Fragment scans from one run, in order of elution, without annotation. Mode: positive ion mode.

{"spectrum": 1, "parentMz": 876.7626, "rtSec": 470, "MZ": [133.086, 173.130, 209.052, 311.199, 313.307, 324.391, 338.262, 816.596, 859.632, 873.580], "height": [3242, 3242, 3649, 3379, 3513, 3513, 4325, 3242, 10000, 3784]}

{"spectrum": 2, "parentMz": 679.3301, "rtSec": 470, "MZ": [337.104, 338.107, 339.111, 365.136, 366.139, 644.484, 653.449, 675.500, 676.479, 677.423], "height": [8433, 2664, 771, 10000, 2966, 584, 934, 654, 795, 981]}

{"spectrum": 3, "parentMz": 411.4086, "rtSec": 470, "MZ": [107.095, 135.117, 146.102, 163.151, 252.041, 261.256, 351.294, 377.247, 389.102, 396.421], "height": [3572, 4286, 4570, 5855, 3856, 3286, 6571, 4000, 3856, 10000]}

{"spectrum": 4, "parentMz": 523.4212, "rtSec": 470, "MZ": [155.038, 195.100, 265.253, 283.170, 372.278, 443.318, 489.350, 520.485, 521.353, 521.464], "height": [3476, 3476, 3476, 3476, 3476, 4491, 4346, 3913, 10000, 4346]}

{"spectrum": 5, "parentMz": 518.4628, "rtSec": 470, "MZ": [190.116, 227.128, 228.131, 245.137, 309.284, 313.273, 314.272, 481.354, 483.367, 484.367], "height": [897, 5151, 1760, 3621, 1030, 2260, 1661, 1993, 10000, 3289]}

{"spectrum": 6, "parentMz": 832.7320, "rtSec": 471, "MZ": [177.110, 221.139, 313.316, 337.107, 353.218, 401.362, 523.358, 815.608, 816.609, 830.566], "height": [7922, 6492, 4283, 4156, 4156, 5453, 4283, 9088, 10000, 5065]}

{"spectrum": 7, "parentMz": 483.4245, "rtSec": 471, "MZ": [133.084, 141.112, 171.100, 195.121, 435.366, 436.377, 441.388, 463.413, 480.381, 481.365], "height": [1362, 1728, 1362, 1414, 2095, 3509, 1414, 1518, 2670, 10000]}

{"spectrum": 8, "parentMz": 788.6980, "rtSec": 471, "MZ": [184.079, 221.137, 265.162, 337.114, 365.129, 769.263, 771.579, 772.594, 773.615, 786.548], "height": [1762, 2159, 2500, 2386, 1875, 1819, 10000, 3126, 1875, 1819]}

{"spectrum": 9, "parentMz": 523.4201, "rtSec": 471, "MZ": [105.068, 119.089, 121.100, 127.149, 166.092, 200.207, 309.287, 377.216, 480.429, 521.358], "height": [5100, 4895, 5100, 5305, 5305, 5305, 5305, 5100, 5305, 10000]}

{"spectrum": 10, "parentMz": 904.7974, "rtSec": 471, "MZ": [115.112, 155.112, 173.156, 231.193, 289.240, 635.310, 860.396, 887.664, 888.683, 901.618], "height": [7563, 6100, 8541, 8052, 10000, 7318, 6100, 8541, 6100, 6585]}

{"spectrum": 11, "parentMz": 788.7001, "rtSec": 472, "MZ": [117.090, 133.085, 309.189, 313.309, 357.336, 358.351, 485.305, 771.582, 772.593, 773.583], "height": [1461, 1985, 1273, 2060, 4157, 1386, 1311, 10000, 4569, 2697]}

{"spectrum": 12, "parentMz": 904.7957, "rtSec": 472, "MZ": [113.097, 173.154, 175.135, 231.197, 233.172, 347.280, 463.368, 651.347, 887.651, 888.667], "height": [2149, 10000, 2231, 3719, 2066, 2974, 2727, 2395, 2562, 3470]}

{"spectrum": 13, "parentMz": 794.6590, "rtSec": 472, "MZ": [137.063, 142.945, 157.120, 161.138, 366.148, 485.252, 773.576, 790.616, 791.619, 792.667], "height": [4426, 4262, 4917, 4426, 6393, 10000, 4917, 6227, 9013, 4426]}

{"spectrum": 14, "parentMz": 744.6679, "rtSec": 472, "MZ": [133.087, 173.153, 177.110, 309.190, 310.201, 353.212, 357.339, 727.557, 728.565, 729.563], "height": [3500, 1792, 1458, 1750, 1750, 1833, 1417, 10000, 5500, 3500]}

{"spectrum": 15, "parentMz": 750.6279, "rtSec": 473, "MZ": [264.098, 421.359, 450.343, 474.810, 495.370, 729.568, 730.557, 746.593, 747.534, 747.601], "height": [2254, 3515, 2343, 2163, 2254, 2975, 2163, 10000, 2522, 7930]}

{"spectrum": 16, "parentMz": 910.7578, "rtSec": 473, "MZ": [217.182, 253.182, 339.258, 406.162, 406.238, 749.541, 906.699, 907.588, 907.706, 908.690], "height": [3030, 3787, 3030, 3939, 3637, 4393, 10000, 4091, 6366, 6665]}

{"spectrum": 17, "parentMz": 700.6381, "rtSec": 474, "MZ": [133.086, 177.113, 265.165, 309.190, 313.310, 337.105, 357.337, 683.529, 684.529, 685.539], "height": [3125, 2201, 1212, 1611, 2026, 4242, 1292, 10000, 7019, 1340]}

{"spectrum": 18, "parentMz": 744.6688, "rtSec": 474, "MZ": [91.052, 118.095, 269.277, 282.286, 313.305, 337.107, 385.225, 727.553, 728.562, 730.559], "height": [1843, 1843, 2171, 1908, 2302, 2830, 2500, 10000, 7827, 1974]}

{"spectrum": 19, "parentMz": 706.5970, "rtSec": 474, "MZ": [337.099, 365.136, 366.140, 377.326, 485.261, 686.536, 702.557, 703.560, 704.383, 704.557], "height": [1010, 10000, 1897, 813, 641, 739, 1921, 1650, 690, 1035]}

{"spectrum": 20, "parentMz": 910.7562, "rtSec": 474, "MZ": [105.070, 116.113, 145.102, 220.131, 408.887, 601.430, 801.840, 906.693, 907.714, 908.697], "height": [2826, 2607, 2935, 2607, 2935, 2826, 2717, 10000, 4130, 3261]}

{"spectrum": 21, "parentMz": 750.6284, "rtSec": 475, "MZ": [105.068, 208.093, 300.231, 311.083, 337.104, 385.234, 386.236, 442.261, 746.591, 748.557], "height": [3087, 3456, 3334, 3209, 6419, 10000, 4691, 3456, 3581, 3828]}

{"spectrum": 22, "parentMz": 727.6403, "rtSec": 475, "MZ": [131.080, 133.079, 145.099, 200.106, 228.136, 243.153, 365.137, 366.139, 723.487, 725.582], "height": [726, 726, 789, 757, 883, 851, 10000, 3027, 820, 947]}

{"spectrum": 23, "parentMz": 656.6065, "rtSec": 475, "MZ": [133.088, 177.110, 221.138, 265.164, 357.336, 415.255, 416.273, 639.502, 640.508, 641.515], "height": [1687, 1194, 782, 905, 751, 1822, 618, 10000, 3520, 689]}

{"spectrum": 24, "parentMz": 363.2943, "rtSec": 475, "MZ": [106.037, 121.025, 149.025, 163.074, 164.078, 243.103, 247.135, 251.905, 265.146, 324.219], "height": [1345, 2690, 10000, 4395, 2466, 1614, 1973, 1300, 1390, 1345]}

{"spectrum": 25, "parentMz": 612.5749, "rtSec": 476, "MZ": [133.086, 177.111, 221.137, 313.310, 357.338, 371.229, 551.452, 595.478, 596.480, 597.486], "height": [2340, 1004, 695, 1291, 982, 1986, 784, 10000, 5695, 695]}

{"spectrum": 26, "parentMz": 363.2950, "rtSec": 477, "MZ": [105.033, 121.027, 140.981, 149.024, 150.861, 163.073, 164.080, 165.087, 167.027, 243.109], "height": [2163, 1055, 660, 10000, 712, 2454, 3484, 712, 1504, 1108]}

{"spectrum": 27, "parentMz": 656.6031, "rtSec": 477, "MZ": [133.085, 177.110, 221.128, 265.165, 313.310, 337.097, 347.221, 415.255, 639.504, 640.510], "height": [1067, 1613, 1017, 992, 1761, 1116, 1563, 1414, 10000, 5434]}

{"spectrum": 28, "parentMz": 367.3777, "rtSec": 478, "MZ": [105.071, 133.100, 145.099, 146.102, 159.116, 199.148, 213.163, 241.195, 247.241, 365.136], "height": [1440, 912, 751, 588, 1278, 568, 801, 629, 700, 10000]}

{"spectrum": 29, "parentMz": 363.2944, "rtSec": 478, "MZ": [106.039, 121.029, 149.024, 150.025, 163.075, 164.077, 236.084, 243.099, 247.132, 265.142], "height": [809, 1234, 10000, 787, 2340, 1320, 638, 1489, 574, 787]}

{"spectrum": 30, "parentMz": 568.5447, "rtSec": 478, "MZ": [133.086, 177.112, 221.139, 313.309, 327.202, 357.335, 551.453, 552.456, 553.458], "height": [1166, 1039, 615, 975, 1926, 714, 10000, 2986, 668]}

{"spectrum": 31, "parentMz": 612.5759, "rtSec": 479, "MZ": [133.086, 177.113, 221.142, 309.190, 313.312, 357.337, 371.228, 595.477, 596.484, 597.476], "height": [963, 1675, 683, 823, 1771, 933, 2469, 10000, 3893, 1366]}

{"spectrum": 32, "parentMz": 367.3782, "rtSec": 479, "MZ": [117.070, 131.087, 133.100, 135.113, 143.085, 145.101, 147.117, 157.101, 159.116, 365.135], "height": [648, 617, 783, 663, 979, 1310, 632, 708, 1326, 10000]}

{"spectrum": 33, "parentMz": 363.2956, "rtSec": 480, "MZ": [105.032, 121.027, 149.023, 150.025, 163.077, 163.105, 164.078, 166.082, 167.030, 243.100], "height": [1026, 836, 10000, 955, 1527, 597, 2291, 692, 907, 597]}

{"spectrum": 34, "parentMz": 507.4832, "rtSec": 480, "MZ": [133.086, 177.112, 195.124, 225.254, 269.281, 283.177, 313.309, 357.335, 427.340, 428.342], "height": [5974, 5756, 1907, 1836, 2412, 10000, 4787, 2519, 4174, 1872]}

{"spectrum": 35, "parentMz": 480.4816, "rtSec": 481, "MZ": [133.085, 177.112, 239.149, 313.309, 463.400, 464.402, 465.406], "height": [1091, 629, 2871, 534, 10000, 2668, 404]}

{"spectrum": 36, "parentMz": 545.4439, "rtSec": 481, "MZ": [227.163, 235.160, 298.272, 299.243, 299.270, 307.154, 314.282, 323.253, 503.354, 531.432], "height": [6153, 6921, 8713, 6153, 8713, 6153, 6921, 6921, 6153, 10000]}

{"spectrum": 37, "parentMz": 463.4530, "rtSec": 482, "MZ": [127.147, 133.086, 151.098, 177.111, 195.122, 221.141, 225.256, 239.150, 313.311, 419.373], "height": [1369, 6036, 2067, 5364, 1285, 1201, 1341, 10000, 2152, 1537]}

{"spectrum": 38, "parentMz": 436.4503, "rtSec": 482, "MZ": [133.085, 177.112, 195.123, 313.311, 419.373, 420.375], "height": [952, 793, 3501, 444, 10000, 2404]}

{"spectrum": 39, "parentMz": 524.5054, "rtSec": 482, "MZ": [133.086, 177.112, 283.174, 284.176, 314.303, 357.336, 507.423, 508.428, 509.431, 521.214], "height": [2000, 1196, 2391, 1261, 848, 1392, 10000, 4587, 1000, 848]}

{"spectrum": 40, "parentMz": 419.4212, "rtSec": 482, "MZ": [89.064, 125.130, 133.087, 134.088, 151.097, 177.112, 195.123, 269.284, 313.308, 358.343], "height": [656, 922, 6294, 1046, 1383, 1791, 10000, 745, 1720, 674]}

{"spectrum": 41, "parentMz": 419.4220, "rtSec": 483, "MZ": [127.147, 133.085, 134.087, 151.096, 169.195, 177.112, 195.122, 196.123, 225.258, 226.260], "height": [1023, 5718, 668, 1664, 805, 3601, 10000, 791, 818, 873]}

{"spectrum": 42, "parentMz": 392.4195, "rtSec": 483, "MZ": [133.086, 141.163, 151.096, 152.099, 225.258, 313.308, 375.347, 376.349, 377.354], "height": [2725, 421, 9297, 771, 425, 609, 10000, 2129, 410]}

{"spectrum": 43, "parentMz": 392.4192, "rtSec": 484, "MZ": [133.086, 151.097, 152.100, 225.255, 313.308, 375.347, 376.350], "height": [1989, 10000, 640, 466, 476, 6704, 1829]}

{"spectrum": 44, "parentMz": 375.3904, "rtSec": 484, "MZ": [107.071, 121.106, 133.084, 141.165, 151.097, 152.101, 225.253, 238.171, 269.277, 337.104], "height": [705, 452, 3491, 1085, 10000, 615, 615, 470, 579, 669]}

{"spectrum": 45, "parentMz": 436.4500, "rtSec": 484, "MZ": [133.085, 177.112, 195.122, 225.255, 313.311, 314.310, 419.373, 420.375], "height": [2498, 989, 5205, 436, 813, 448, 10000, 3098]}

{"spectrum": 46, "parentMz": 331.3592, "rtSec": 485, "MZ": [97.096, 105.034, 107.070, 108.071, 113.137, 143.018, 149.060, 150.064, 209.153, 310.729], "height": [484, 726, 5010, 447, 522, 447, 10000, 2216, 484, 447]}

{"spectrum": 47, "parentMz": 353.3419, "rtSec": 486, "MZ": [129.071, 153.165, 205.192, 307.266, 308.266, 313.297, 331.299, 331.897, 349.315, 351.221], "height": [6570, 7431, 6570, 6859, 8574, 8285, 10000, 6859, 7142, 8285]}

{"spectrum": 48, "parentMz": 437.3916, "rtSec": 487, "MZ": [135.113, 145.099, 187.148, 195.122, 213.129, 269.166, 281.201, 399.246, 419.372, 420.373], "height": [5816, 6048, 7443, 10000, 10000, 6513, 7908, 6281, 7211, 6978]}

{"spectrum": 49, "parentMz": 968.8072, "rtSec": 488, "MZ": [193.106, 241.160, 483.327, 505.349, 513.391, 651.388, 948.706, 964.740, 965.739, 966.757], "height": [3293, 2941, 4115, 4470, 2823, 3176, 2941, 10000, 4940, 5762]}

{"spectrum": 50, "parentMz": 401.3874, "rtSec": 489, "MZ": [105.072, 119.087, 121.067, 133.100, 145.101, 185.130, 291.271, 355.338, 365.330, 383.328], "height": [2869, 3887, 4073, 2869, 2869, 4814, 10000, 2963, 4537, 7497]}

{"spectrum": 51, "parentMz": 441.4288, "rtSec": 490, "MZ": [95.086, 105.070, 119.089, 135.079, 137.094, 149.094, 149.142, 179.146, 399.251, 405.377], "height": [9394, 3637, 3789, 6972, 3637, 10000, 3637, 3940, 5151, 4394]}

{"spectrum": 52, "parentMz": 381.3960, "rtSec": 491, "MZ": [105.068, 117.072, 133.102, 134.108, 139.151, 145.100, 147.116, 159.115, 173.131, 201.158], "height": [5184, 4000, 5274, 3729, 4910, 3729, 5000, 10000, 7637, 3729]}

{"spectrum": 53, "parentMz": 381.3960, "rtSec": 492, "MZ": [130.082, 133.101, 145.101, 147.117, 159.116, 161.133, 201.164, 221.226, 228.180, 241.198], "height": [3078, 4453, 10000, 6044, 8080, 3022, 3792, 3078, 3243, 3792]}

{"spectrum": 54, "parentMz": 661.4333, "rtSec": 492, "MZ": [239.088, 309.129, 314.282, 337.105, 541.406, 542.418, 581.412, 619.389, 658.624, 659.465], "height": [5969, 5969, 5163, 5809, 7421, 5969, 9680, 5323, 6289, 10000]}

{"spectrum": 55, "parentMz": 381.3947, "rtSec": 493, "MZ": [107.084, 111.120, 133.100, 145.100, 159.118, 161.138, 173.130, 199.145, 255.209, 261.260], "height": [4622, 6511, 5566, 5472, 10000, 3775, 4339, 4056, 4339, 5378]}

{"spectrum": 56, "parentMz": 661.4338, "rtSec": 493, "MZ": [237.071, 239.083, 323.133, 330.233, 541.407, 542.430, 581.400, 581.438, 582.490, 653.445], "height": [3762, 3854, 2844, 2660, 10000, 3669, 3395, 2753, 2753, 3669]}

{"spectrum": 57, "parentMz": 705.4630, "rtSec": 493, "MZ": [221.076, 265.096, 365.136, 366.134, 585.438, 586.436, 604.457, 626.426, 702.545, 703.484], "height": [1203, 1237, 10000, 2267, 4398, 1512, 1752, 1099, 1993, 1650]}

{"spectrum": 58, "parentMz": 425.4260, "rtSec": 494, "MZ": [205.196, 231.208, 271.237, 343.201, 359.204, 377.225, 395.223, 407.367, 408.374, 423.318], "height": [4523, 3305, 3479, 5219, 5305, 4609, 3391, 7043, 4781, 10000]}

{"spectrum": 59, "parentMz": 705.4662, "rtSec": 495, "MZ": [265.105, 316.023, 337.106, 365.136, 366.139, 585.436, 586.429, 604.444, 658.484, 701.563], "height": [1134, 1387, 1765, 10000, 3277, 3445, 1807, 1176, 1471, 1218]}

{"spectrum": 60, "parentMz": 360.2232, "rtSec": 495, "MZ": [105.033, 163.075, 164.078], "height": [3438, 10000, 1569]}

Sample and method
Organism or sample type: Homo sapiens
MS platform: maXis
Material: skin swab
Project: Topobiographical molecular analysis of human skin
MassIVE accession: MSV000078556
